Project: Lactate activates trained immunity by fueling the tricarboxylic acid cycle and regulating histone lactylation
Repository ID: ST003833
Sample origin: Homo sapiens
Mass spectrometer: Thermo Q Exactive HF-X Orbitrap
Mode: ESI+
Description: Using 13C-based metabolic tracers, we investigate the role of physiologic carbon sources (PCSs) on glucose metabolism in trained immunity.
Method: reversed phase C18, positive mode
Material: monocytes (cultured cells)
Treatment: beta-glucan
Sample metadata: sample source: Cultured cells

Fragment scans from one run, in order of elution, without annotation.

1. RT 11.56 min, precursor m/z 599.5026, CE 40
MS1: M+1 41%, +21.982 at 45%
> 60 % at m/z 303.7437 303.7635 313.2730 599.5005.
25–60 % at m/z 57.0701 82.0620 102.0777 299.2386 553.4481.

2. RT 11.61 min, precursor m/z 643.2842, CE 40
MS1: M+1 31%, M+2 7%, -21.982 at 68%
> 60 % at m/z 643.2839.
25–60 % at m/z 463.2220.
5–25 % at m/z 81.0174 98.9902 241.2970 265.0081 283.0182 303.7421 303.7598 616.2922.

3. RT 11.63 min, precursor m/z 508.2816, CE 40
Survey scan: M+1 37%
> 60 % at m/z 208.9432 303.7477.
25–60 % at m/z 58.0151 75.0294 83.0391 98.1170 131.8380 192.0058 276.2310 303.7643 311.7725 397.8990.

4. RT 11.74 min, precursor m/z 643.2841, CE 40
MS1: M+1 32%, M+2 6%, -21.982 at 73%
> 60 % at m/z 643.2825.
25–60 % at m/z 283.0187 463.2210.
5–25 % at m/z 55.0476 96.0995 124.0254 127.9151 208.9407 208.9505 254.0729 303.7462 314.7389 347.7982 367.2470 401.2661 522.9811 550.2751.

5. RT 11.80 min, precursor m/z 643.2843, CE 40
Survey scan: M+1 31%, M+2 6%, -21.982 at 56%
> 60 % at m/z 643.2839.
25–60 % at m/z 283.0179 463.2201.
5–25 % at m/z 69.0533 91.0543 92.0469 107.0856 113.8939 136.8536 146.9039 219.0199 246.7913 303.7616 505.1006 615.7982 616.2351.

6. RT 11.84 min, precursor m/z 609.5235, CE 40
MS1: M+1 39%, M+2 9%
> 60 % at m/z 91.0541 303.7525.
25–60 % at m/z 67.0543 69.0336 69.0700 79.0542 81.0699 93.0699 95.0854 105.0696 109.1013 162.8675 226.7714 338.2761 357.3724 427.4891 471.9805.

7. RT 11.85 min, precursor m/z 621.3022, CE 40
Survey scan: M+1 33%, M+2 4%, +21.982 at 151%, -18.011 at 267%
> 60 % at m/z 98.9841 208.9482 303.7599 361.2726.
25–60 % at m/z 67.0544 81.0697 91.0542 93.0699 95.0854 105.0702 118.0572 121.1015 130.0421 155.0108 303.7437 305.3727 377.3468 534.8967.

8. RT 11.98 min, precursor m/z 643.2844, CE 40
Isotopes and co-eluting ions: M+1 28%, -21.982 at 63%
> 60 % at m/z 643.2819.
25–60 % at m/z 152.8497 185.7765 208.9414 222.2590 283.0191 283.7388 303.7444 303.7601 463.2210 616.2988 636.6108.

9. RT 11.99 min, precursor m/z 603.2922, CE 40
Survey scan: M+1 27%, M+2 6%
> 60 % at m/z 155.0104 287.2358 303.7425 303.7620 380.9802.
25–60 % at m/z 89.9758 218.8805 280.1469 344.7825 456.2262 482.8808 593.9437.

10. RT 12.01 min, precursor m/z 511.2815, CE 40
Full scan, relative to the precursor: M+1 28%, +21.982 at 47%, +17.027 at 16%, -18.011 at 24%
> 60 % at m/z 98.9840 145.1009 208.9407 303.7585 311.2359 385.2730 511.2822.
25–60 % at m/z 91.0542 127.0153 141.8438 183.0418 201.0528 361.2881 445.6734 508.2967.

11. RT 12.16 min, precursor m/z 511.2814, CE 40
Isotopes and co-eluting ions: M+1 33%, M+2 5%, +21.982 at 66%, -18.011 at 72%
> 60 % at m/z 98.9841.
25–60 % at m/z 127.0157 208.9503 303.7563 385.2728 442.7867.
5–25 % at m/z 85.9434 155.0105 268.2149 290.1670.

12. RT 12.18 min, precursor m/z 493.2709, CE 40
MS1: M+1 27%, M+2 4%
> 60 % at m/z 98.9842 155.0105 183.0417.
25–60 % at m/z 208.9408 303.7555 311.2368.
5–25 % at m/z 131.0855 208.9505 293.2261 398.3561 493.2713.

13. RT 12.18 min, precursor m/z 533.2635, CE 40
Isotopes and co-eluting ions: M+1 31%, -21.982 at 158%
> 60 % at m/z 533.2628.
25–60 % at m/z 208.9457 303.7586.
5–25 % at m/z 152.9474 190.0012 222.0533 244.0764 244.0938 303.7418 330.7057 425.2680.

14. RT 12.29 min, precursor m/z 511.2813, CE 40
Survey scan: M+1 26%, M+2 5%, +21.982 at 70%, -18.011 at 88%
> 60 % at m/z 98.9841 303.7602.
25–60 % at m/z 62.9399 79.0541 91.0543 107.0855 127.0155 145.1012 179.8434 183.0420 192.0057 206.8292 228.2663 311.2362 323.0897 345.9993 383.1270 385.2758.

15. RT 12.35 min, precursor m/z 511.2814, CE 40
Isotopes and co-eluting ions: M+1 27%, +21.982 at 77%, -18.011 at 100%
> 60 % at m/z 98.9842.
25–60 % at m/z 127.0156 131.0854 183.0420 303.7458 385.2741.
5–25 % at m/z 52.0758 138.8500 347.3322 487.3698.

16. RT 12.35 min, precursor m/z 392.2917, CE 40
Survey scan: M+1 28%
> 60 % at m/z 149.0234 208.9435 303.7570 341.2523 392.2933.
25–60 % at m/z 56.0799 172.9520 180.2191 190.9627 321.8128 378.8664.

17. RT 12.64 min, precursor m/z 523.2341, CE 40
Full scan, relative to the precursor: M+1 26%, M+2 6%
> 60 % at m/z 172.9521 190.9627.
25–60 % at m/z 228.9784 449.1967 523.2338.
5–25 % at m/z 67.9630 82.0441 98.8625 154.9418 163.0107 173.0615 184.0736 208.9421 208.9520 210.9681 246.9892 303.7577 467.2080.

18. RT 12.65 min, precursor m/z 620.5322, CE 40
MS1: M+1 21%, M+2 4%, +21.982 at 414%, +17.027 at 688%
> 60 % at m/z 95.0854 602.5194 620.5312.
25–60 % at m/z 67.0542 69.0699 79.0542 81.0698 83.0855 86.0964 202.9233 208.9414 208.9509 303.7542 309.1483 326.0381 458.1742 546.4933 554.2824.
5–25 % at m/z 54.0177 55.9891 121.8373.

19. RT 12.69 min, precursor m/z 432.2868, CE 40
> 60 % at m/z 343.1938.
25–60 % at m/z 86.0964.
5–25 % at m/z 56.9650 71.0730 98.9842 124.9998 163.0153 184.0735 344.1971 361.2046.
≤ 5 % at m/z 56.0497 57.0701 71.0855 89.0597 133.0862 141.0223 155.0379 181.0260 182.9267 183.0331 190.9628 198.9678 208.9482 216.9783 303.7608 355.2503 358.1701 362.2086.

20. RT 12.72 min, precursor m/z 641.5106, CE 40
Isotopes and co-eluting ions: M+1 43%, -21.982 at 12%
> 60 % at m/z 641.5104.
≤ 5 % at m/z 50.9563 59.9444 86.0962 91.0543 174.0274 176.9385 208.9478 232.9284 250.9387 303.7422 303.7609 359.2547 473.8957 487.4001 503.9449.

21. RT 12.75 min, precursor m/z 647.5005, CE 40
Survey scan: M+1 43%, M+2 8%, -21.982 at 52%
> 60 % at m/z 647.5000.
≤ 5 % at m/z 71.9425 86.0963 184.0731 208.9443 244.7871 244.8025 259.7458 303.7619 311.1377 465.9348.

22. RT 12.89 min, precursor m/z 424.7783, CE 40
> 60 % at m/z 226.8933 303.7494.
25–60 % at m/z 51.0474 55.9236 67.0544 81.0699 86.0961 91.0544 95.0857 107.0856 136.0620 184.0734 213.9561 237.7497 287.8301 343.1944 346.0439 384.1652.

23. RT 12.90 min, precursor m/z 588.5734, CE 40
> 60 % at m/z 208.9455 303.7552.
25–60 % at m/z 50.0293 58.0465 76.9547 86.0964 108.0041 115.8822 120.9541 128.1523 148.0305 152.0576 152.1958 184.0733 342.0656 367.1218 397.3861 424.3464.
